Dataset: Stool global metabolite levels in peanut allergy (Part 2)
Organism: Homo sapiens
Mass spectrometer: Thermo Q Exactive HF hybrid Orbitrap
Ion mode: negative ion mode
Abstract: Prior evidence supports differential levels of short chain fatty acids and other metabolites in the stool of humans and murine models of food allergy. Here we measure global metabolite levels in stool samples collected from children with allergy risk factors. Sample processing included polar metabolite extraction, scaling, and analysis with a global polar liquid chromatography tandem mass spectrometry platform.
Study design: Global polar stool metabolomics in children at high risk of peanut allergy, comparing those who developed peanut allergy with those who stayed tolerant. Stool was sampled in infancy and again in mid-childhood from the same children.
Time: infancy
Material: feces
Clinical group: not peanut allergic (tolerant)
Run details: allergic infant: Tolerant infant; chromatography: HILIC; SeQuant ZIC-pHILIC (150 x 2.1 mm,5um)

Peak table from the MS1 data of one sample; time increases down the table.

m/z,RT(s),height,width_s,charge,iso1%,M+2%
176.0560,518,3.7e4,25,-,-,-
327.0716,518,3.6e4,12,-,-,-
377.1754,518,3.5e4,13,-,-,-
130.0627,520,1.1e5,12,-,-,-
150.9916,520,1.1e5,13,-,-,-
87.0078,520,8.2e4,25,-,-,-
173.0449,520,4.6e4,21,-,-,-
115.0392,520,4.2e4,18,-,-,-
130.0593,520,3.9e4,8,-,-,-
88.0395,520,3.7e4,20,-,-,-
172.0972,520,3.6e4,14,-,-,-
384.2138,522,2.0e5,16,1,15,-
93.5457,522,9.2e4,15,-,-,-
134.9605,522,4.3e4,24,-,-,-
180.0523,522,3.7e4,21,-,-,-
103.9979,522,3.6e4,12,-,-,-
260.0886,522,3.5e4,22,-,-,-
243.0622,524,1.2e5,16,1,11,-
316.1512,524,5.7e4,62,-,-,-
270.1457,524,5.6e4,19,-,-,-
130.1133,524,3.9e4,12,-,-,-
291.1446,524,3.5e4,17,-,-,-
171.0406,526,1.3e5,17,-,-,-
191.0191,526,1.0e5,15,-,-,-
182.0453,526,7.5e4,17,-,-,-
219.0982,526,6.8e4,25,-,-,-
185.0451,526,4.9e4,55,-,-,-
80.9640,526,4.1e4,36,-,-,-
244.0822,527,7.2e4,21,-,-,-
148.0431,527,4.6e4,20,-,-,-
125.0350,527,4.2e4,13,-,-,-
349.0453,527,4.0e4,11,-,-,-
445.2011,527,3.8e4,52,-,-,-
283.0393,527,3.8e4,16,-,-,-
414.1614,527,3.7e4,11,-,-,-
153.0385,529,2.2e5,10,2,10,-
307.0856,529,1.2e5,15,1,15,-
116.0345,529,6.9e4,13,-,-,-
197.0215,529,5.7e4,15,-,-,-
131.0899,529,5.6e4,12,-,-,-
128.0346,529,5.3e4,25,-,-,-
418.1026,529,4.8e4,15,-,-,-
142.0503,529,4.4e4,27,-,-,-
233.0664,530,1.8e5,16,1,10,-
239.0922,530,1.6e5,12,1,12,-
132.0659,530,9.6e4,10,-,-,-
363.1195,530,8.2e4,15,-,-,-
203.0556,530,5.7e4,15,-,-,-
228.0720,530,5.3e4,13,-,-,-
174.0766,530,4.6e4,15,-,-,-
155.0457,530,4.3e4,7,-,-,-
205.0713,530,4.3e4,31,-,-,-
185.0562,530,4.2e4,16,-,-,-
91.0389,532,1.8e5,15,-,-,-
150.0416,532,1.1e5,16,-,-,-
267.0719,532,5.3e4,15,-,-,-
178.0434,532,4.9e4,22,-,-,-
176.0752,532,3.9e4,9,-,-,-
115.0391,532,3.8e4,11,-,-,-
133.0499,533,1.5e5,13,-,-,-
255.1235,533,8.0e4,14,-,-,-
100.0394,533,6.2e4,7,-,-,-
150.0554,533,5.1e4,5,-,-,-
187.0582,533,4.9e4,12,-,-,-
128.3950,533,3.7e4,17,-,-,-
93.0003,533,3.7e4,23,-,-,-
165.0401,534,5.3e4,16,-,-,-
193.0971,534,4.9e4,12,-,-,-
135.0446,534,4.8e4,8,-,-,-
117.0548,534,3.5e4,26,-,-,-
188.0557,534,3.4e4,14,-,-,-
273.1343,536,9.7e4,16,-,-,-
384.1511,536,7.5e4,14,-,-,-
228.0509,536,5.1e4,16,-,-,-
302.1356,536,5.1e4,44,-,-,-
102.0550,536,4.0e4,11,-,-,-
166.0538,537,2.5e5,24,1,6,-
353.1260,537,4.7e4,14,-,-,-
329.0587,537,4.1e4,28,-,-,-
134.9605,537,3.9e4,12,-,-,-
158.0819,539,5.0e4,10,-,-,-
327.1307,539,4.3e4,41,-,-,-
360.1776,539,3.9e4,27,-,-,-
204.0510,540,3.7e4,27,-,-,-
182.0564,540,3.6e4,10,-,-,-
181.0170,540,3.5e4,16,-,-,-
111.0191,541,1.5e5,43,-,-,-
95.9792,541,6.6e4,48,-,-,-
92.0205,541,4.5e4,44,-,-,-
367.1049,541,4.4e4,14,-,-,-
158.0815,541,4.1e4,25,-,-,-
129.0548,541,3.7e4,19,-,-,-
113.0234,543,8.0e4,20,-,-,-
157.0249,543,4.0e4,16,-,-,-
184.0608,543,3.9e4,42,-,-,-
174.9854,543,3.5e4,8,-,-,-
91.0389,544,1.4e5,38,-,-,-
215.0921,544,1.2e5,19,-,-,-
195.0869,544,1.1e5,15,-,-,-
400.1458,544,1.1e5,18,1,20,-
100.0393,544,6.5e4,15,-,-,-
229.0019,544,5.0e4,19,-,-,-
204.0874,544,5.0e4,19,-,-,-
147.0293,544,4.8e4,15,-,-,-
276.1086,545,1.2e5,17,1,12,-
116.0929,545,5.4e4,6,-,-,-
293.1141,545,4.2e4,18,-,-,-
242.0514,545,4.0e4,28,-,-,-
188.0560,545,3.6e4,14,-,-,-
263.0771,547,7.0e4,66,1,10,-
179.0117,547,6.9e4,16,-,-,-
103.0390,547,4.6e4,21,-,-,-
248.0591,547,4.4e4,8,-,-,-
98.0236,547,3.6e4,42,-,-,-
261.0615,548,1.4e5,15,1,10,-
94.9626,548,4.1e4,17,-,-,-
258.1821,548,4.0e4,30,-,-,-
134.9604,548,3.9e4,23,-,-,-
259.1297,549,2.0e5,25,-,-,-
448.1129,549,8.1e4,24,-,-,-
226.9618,549,7.0e4,15,-,-,-
227.0855,549,6.2e4,15,-,-,-
256.0941,549,3.5e4,11,-,-,-
249.0615,549,3.5e4,25,-,-,-
330.1304,549,3.4e4,18,-,-,-
216.0874,551,1.9e5,13,1,11,-
215.1396,551,8.6e4,15,-,-,-
116.0936,551,4.6e4,10,-,-,-
219.0506,551,4.1e4,23,-,-,-
520.2187,551,4.1e4,15,-,-,-
103.9980,551,3.9e4,33,-,-,-
209.0662,552,1.1e5,38,-,-,-
178.0339,552,8.8e4,18,-,-,-
171.0293,552,5.4e4,12,-,-,-
357.0758,552,5.3e4,16,-,-,-
280.0315,552,3.6e4,13,-,-,-
173.0563,554,2.2e5,14,-,-,-
240.0874,554,6.9e4,14,-,-,-
227.0837,554,6.8e4,9,-,-,-
335.1457,554,6.4e4,17,-,-,-
495.1824,554,6.0e4,15,-,-,-
237.0878,554,5.5e4,20,-,-,-
123.9013,554,4.8e4,28,-,-,-
135.0443,554,4.0e4,11,-,-,-
94.9960,554,3.8e4,19,-,-,-
354.1053,555,1.2e5,17,1,17,-
115.0393,555,5.7e4,29,-,-,-
359.1568,555,5.5e4,17,-,-,-
103.0390,555,4.9e4,21,-,-,-
201.0876,555,4.8e4,17,-,-,-
376.0918,555,4.6e4,15,-,-,-
219.0510,555,4.0e4,12,-,-,-
241.1079,558,8.7e4,12,-,-,-
311.0983,558,8.0e4,34,-,-,-
159.0302,558,5.8e4,8,-,-,-
129.0549,558,4.0e4,21,-,-,-
132.0658,559,1.4e5,14,-,-,-
431.0827,559,1.4e5,27,-,-,-
207.0505,559,1.4e5,19,-,-,-
123.9012,559,4.8e4,17,-,-,-
96.9763,559,4.3e4,13,-,-,-
164.0998,559,4.2e4,17,-,-,-
100.0395,559,4.1e4,27,-,-,-
166.0537,561,2.6e5,60,-,-,-
329.2080,561,1.3e5,15,1,19,-
111.0191,561,9.2e4,23,-,-,-
87.0076,561,9.0e4,31,-,-,-
275.0772,561,7.9e4,22,-,-,-
128.0345,561,5.0e4,28,-,-,-
171.0405,562,2.4e5,17,1,6,-
216.0985,562,1.6e5,19,1,12,-
380.1560,562,5.4e4,12,-,-,-
201.1242,562,5.4e4,13,-,-,-
314.0728,562,4.3e4,24,-,-,-
147.0292,562,3.5e4,19,-,-,-
201.1238,563,4.7e4,12,-,-,-
490.2673,563,4.6e4,16,1,38,-
120.0690,565,1.9e5,15,-,-,-
154.0140,565,4.2e4,15,-,-,-
200.0560,566,1.7e5,12,-,-,-
346.1618,566,5.9e4,24,-,-,-
135.0443,566,3.5e4,19,-,-,-
167.0125,567,7.7e4,13,-,-,-
207.0328,567,6.8e4,12,-,-,-
161.0562,567,4.8e4,12,-,-,-
287.1246,567,3.8e4,26,-,-,-
129.0549,567,3.6e4,14,-,-,-
93.0178,567,3.5e4,41,-,-,-
93.0002,567,3.5e4,26,-,-,-
190.0716,568,2.6e5,11,1,7,-
187.1083,568,1.5e5,16,1,11,-
301.1039,568,9.7e4,16,1,19,-
182.9963,568,7.5e4,22,-,-,-
156.0772,568,7.3e4,16,-,-,-
347.1459,568,5.9e4,15,-,-,-
146.0453,568,4.8e4,8,-,-,-
304.0337,568,4.6e4,13,-,-,-
134.9604,568,4.6e4,23,-,-,-
101.0415,568,4.2e4,14,-,-,-
284.0530,568,4.2e4,9,-,-,-
